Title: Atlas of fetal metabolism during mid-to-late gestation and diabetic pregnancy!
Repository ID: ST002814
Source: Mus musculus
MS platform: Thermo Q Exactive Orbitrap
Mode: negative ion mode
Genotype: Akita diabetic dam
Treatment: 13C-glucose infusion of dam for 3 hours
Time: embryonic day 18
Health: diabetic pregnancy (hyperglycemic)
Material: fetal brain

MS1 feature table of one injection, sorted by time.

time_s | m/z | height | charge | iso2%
90 | 121.3209 | 1.6e5 | - | -
90 | 265.1471 | 1.5e5 | - | -
90 | 368.2614 | 1.3e5 | - | -
90 | 359.1440 | 1.2e5 | - | -
90 | 788.5136 | 1.1e5 | 1 | -
90 | 546.9407 | 9.9e4 | - | -
90 | 848.5959 | 9.8e4 | - | -
90 | 814.5223 | 9.6e4 | - | -
90 | 297.2785 | 9.3e4 | - | -
90 | 894.5816 | 9.1e4 | - | -
90 | 428.2062 | 8.6e4 | - | -
90 | 395.3878 | 8.5e4 | - | -
90 | 509.2864 | 8.5e4 | - | -
90 | 337.3293 | 8.0e4 | - | -
90 | 91.1755 | 7.6e4 | - | -
90 | 341.2689 | 6.8e4 | - | -
90 | 295.1225 | 6.8e4 | - | -
90 | 716.5211 | 6.5e4 | - | -
90 | 311.3142 | 5.8e4 | - | -
90 | 121.5717 | 5.8e4 | - | -
90 | 183.0098 | 5.0e4 | - | -
90 | 184.8936 | 4.4e4 | - | -
92 | 297.2424 | 2.3e5 | 1 | -
92 | 269.2480 | 2.1e5 | - | -
92 | 336.3262 | 2.1e5 | - | -
92 | 305.2473 | 2.0e5 | - | -
92 | 298.2375 | 1.8e5 | - | -
92 | 870.5820 | 1.8e5 | 1 | -
92 | 279.2326 | 1.7e5 | - | -
92 | 485.4043 | 1.5e5 | - | -
92 | 267.0914 | 1.4e5 | - | -
92 | 270.2068 | 1.4e5 | - | -
92 | 864.5362 | 1.4e5 | 1 | -
92 | 91.2423 | 1.3e5 | - | -
92 | 555.2703 | 1.3e5 | - | -
92 | 357.2998 | 1.2e5 | - | -
92 | 88.0612 | 1.2e5 | - | -
92 | 329.2477 | 1.2e5 | - | -
92 | 227.2472 | 1.1e5 | - | -
92 | 331.2631 | 9.9e4 | - | -
92 | 342.2461 | 9.4e4 | - | -
92 | 329.2683 | 8.9e4 | - | -
92 | 547.1424 | 7.3e4 | - | -
92 | 88.1723 | 6.5e4 | - | -
92 | 485.2029 | 6.5e4 | - | -
92 | 91.2872 | 5.3e4 | - | -
92 | 421.2246 | 4.9e4 | - | -
92 | 384.3104 | 4.8e4 | - | -
92 | 70.8158 | 4.0e4 | - | -
95 | 485.5575 | 1.9e5 | - | -
95 | 186.1120 | 1.8e5 | - | -
95 | 255.3377 | 1.8e5 | - | -
95 | 816.5364 | 1.6e5 | 1 | -
95 | 239.0587 | 1.5e5 | - | -
95 | 326.2684 | 1.4e5 | - | -
95 | 271.2268 | 1.4e5 | - | -
95 | 738.4905 | 1.3e5 | - | -
95 | 281.3896 | 1.2e5 | - | -
95 | 285.2212 | 1.2e5 | - | -
95 | 299.2579 | 1.2e5 | - | -
95 | 485.1565 | 1.1e5 | - | -
95 | 391.2473 | 9.0e4 | - | -
95 | 485.1377 | 8.4e4 | - | -
95 | 485.3485 | 7.8e4 | - | -
95 | 344.2795 | 7.4e4 | - | -
95 | 278.1237 | 7.1e4 | - | -
95 | 225.1851 | 7.0e4 | - | -
95 | 255.1751 | 6.8e4 | - | -
95 | 343.2485 | 6.7e4 | - | -
95 | 508.4709 | 6.6e4 | - | -
95 | 293.1750 | 5.4e4 | - | -
95 | 307.2634 | 5.3e4 | - | -
95 | 88.2851 | 3.4e4 | - | -
99 | 280.2935 | 2.3e5 | - | -
99 | 294.2423 | 2.2e5 | - | -
99 | 280.2291 | 2.2e5 | - | -
99 | 255.1891 | 2.1e5 | - | -
99 | 227.2345 | 2.0e5 | - | -
99 | 255.2460 | 1.6e5 | - | -
99 | 269.1386 | 1.6e5 | - | -
99 | 276.2327 | 1.5e5 | - | -
99 | 280.2887 | 1.5e5 | - | -
99 | 280.3315 | 1.4e5 | - | -
99 | 485.3864 | 1.3e5 | - | -
99 | 211.1326 | 1.0e5 | - | -
99 | 568.2659 | 1.0e5 | - | -
99 | 823.5793 | 9.9e4 | - | -
99 | 313.2373 | 8.9e4 | - | -
99 | 283.2099 | 8.7e4 | - | -
99 | 322.2377 | 8.0e4 | - | -
99 | 421.1540 | 7.9e4 | - | -
99 | 213.1483 | 7.8e4 | - | -
99 | 291.1233 | 7.7e4 | - | -
99 | 357.1727 | 7.5e4 | - | -
99 | 486.1671 | 7.2e4 | - | -
99 | 248.0792 | 6.7e4 | - | -
99 | 763.5579 | 6.2e4 | - | -
99 | 524.2967 | 6.2e4 | - | -
99 | 70.3168 | 5.7e4 | - | -
99 | 483.2716 | 5.1e4 | - | -
99 | 252.2323 | 3.5e4 | - | -
99 | 85.1704 | 3.1e4 | - | -
102 | 478.2917 | 2.3e5 | 1 | -
102 | 500.2758 | 1.7e5 | - | -
102 | 198.1849 | 1.7e5 | - | -
102 | 412.1878 | 1.2e5 | - | -
102 | 599.3181 | 1.2e5 | - | -
102 | 265.1071 | 1.2e5 | - | -
102 | 341.2793 | 1.1e5 | - | -
102 | 182.9872 | 1.0e5 | - | -
102 | 253.1436 | 9.8e4 | - | -
102 | 385.1646 | 9.7e4 | - | -
102 | 619.2863 | 9.3e4 | - | -
102 | 185.1169 | 8.7e4 | - | -
102 | 99.0799 | 7.1e4 | - | -
102 | 197.1532 | 5.3e4 | - | -
102 | 278.3688 | 4.7e4 | - | -
105 | 165.0393 | 2.3e5 | - | -
105 | 280.3265 | 1.9e5 | - | -
105 | 436.2816 | 1.4e5 | - | -
105 | 155.1061 | 1.3e5 | - | -
105 | 326.2327 | 1.2e5 | - | -
105 | 281.3942 | 1.2e5 | - | -
105 | 308.2224 | 1.2e5 | - | -
105 | 182.9712 | 1.0e5 | - | -
105 | 280.1953 | 1.0e5 | - | -
105 | 280.2040 | 9.0e4 | - | -
105 | 182.8988 | 8.9e4 | - | -
105 | 571.2863 | 8.5e4 | - | -
105 | 462.2977 | 6.9e4 | - | -
105 | 278.3734 | 6.6e4 | - | -
105 | 306.2063 | 5.2e4 | - | -
105 | 259.1538 | 4.3e4 | - | -
108 | 163.0749 | 2.1e5 | - | -
108 | 148.9510 | 2.0e5 | - | -
108 | 242.1751 | 1.6e5 | - | -
108 | 170.1171 | 1.4e5 | - | -
108 | 409.2345 | 1.3e5 | - | -
108 | 201.1483 | 6.5e4 | - | -
108 | 580.3230 | 6.5e4 | - | -
108 | 281.1386 | 6.4e4 | - | -
108 | 845.5682 | 4.6e4 | - | -
108 | 200.0916 | 4.5e4 | - | -
108 | 299.1855 | 4.2e4 | - | -
108 | 99.0436 | 4.0e4 | - | -
108 | 540.3276 | 3.8e4 | - | -
111 | 528.2914 | 2.0e5 | - | -
111 | 142.0983 | 1.2e5 | - | -
111 | 246.0795 | 1.2e5 | - | -
111 | 465.1424 | 1.1e5 | - | -
111 | 285.2059 | 1.0e5 | - | -
111 | 257.1386 | 9.7e4 | - | -
111 | 450.2611 | 5.7e4 | - | -
111 | 501.2797 | 3.8e4 | - | -
114 | 514.2822 | 1.9e5 | - | -
114 | 187.1325 | 1.4e5 | - | -
114 | 156.0262 | 1.1e5 | - | -
114 | 377.2674 | 6.2e4 | - | -
114 | 213.1120 | 4.9e4 | - | -
114 | 182.9288 | 3.4e4 | - | -
117 | 173.1168 | 2.3e5 | - | -
117 | 917.4754 | 2.1e5 | 2 | -
117 | 171.1012 | 1.5e5 | - | -
117 | 222.0429 | 1.5e5 | - | -
117 | 201.1119 | 1.2e5 | - | -
117 | 145.0854 | 9.6e4 | - | -
117 | 213.1595 | 8.9e4 | - | -
117 | 218.0479 | 8.4e4 | - | -
117 | 141.0905 | 8.0e4 | - | -
117 | 903.4596 | 6.9e4 | - | -
117 | 164.9766 | 6.3e4 | - | -
117 | 916.4683 | 6.0e4 | 2 | -
117 | 175.0961 | 5.1e4 | - | -
117 | 227.0914 | 4.7e4 | - | -
117 | 145.1217 | 4.5e4 | - | -
117 | 102.0366 | 4.5e4 | - | -
117 | 239.1276 | 4.2e4 | - | -
117 | 241.1070 | 3.9e4 | - | -
117 | 231.1225 | 3.9e4 | - | -
117 | 243.1227 | 3.5e4 | - | -
117 | 182.9957 | 2.9e4 | - | -
120 | 157.0854 | 2.3e5 | - | -
120 | 183.1012 | 2.1e5 | - | -
120 | 159.0647 | 1.9e5 | - | -
120 | 233.1018 | 1.2e5 | - | -
120 | 200.1278 | 1.2e5 | - | -
120 | 241.1432 | 1.2e5 | - | -
120 | 243.1589 | 1.2e5 | - | -
120 | 169.0856 | 1.2e5 | - | -
120 | 187.0961 | 1.2e5 | - | -
120 | 173.0804 | 1.1e5 | - | -
120 | 205.1069 | 9.7e4 | - | -
120 | 185.0804 | 9.7e4 | - | -
120 | 170.0808 | 7.6e4 | - | -
120 | 278.1057 | 7.5e4 | - | -
120 | 127.0749 | 7.0e4 | - | -
120 | 215.0912 | 7.0e4 | - | -
120 | 201.0754 | 6.0e4 | - | -
120 | 152.0701 | 5.9e4 | - | -
120 | 155.0697 | 5.9e4 | - | -
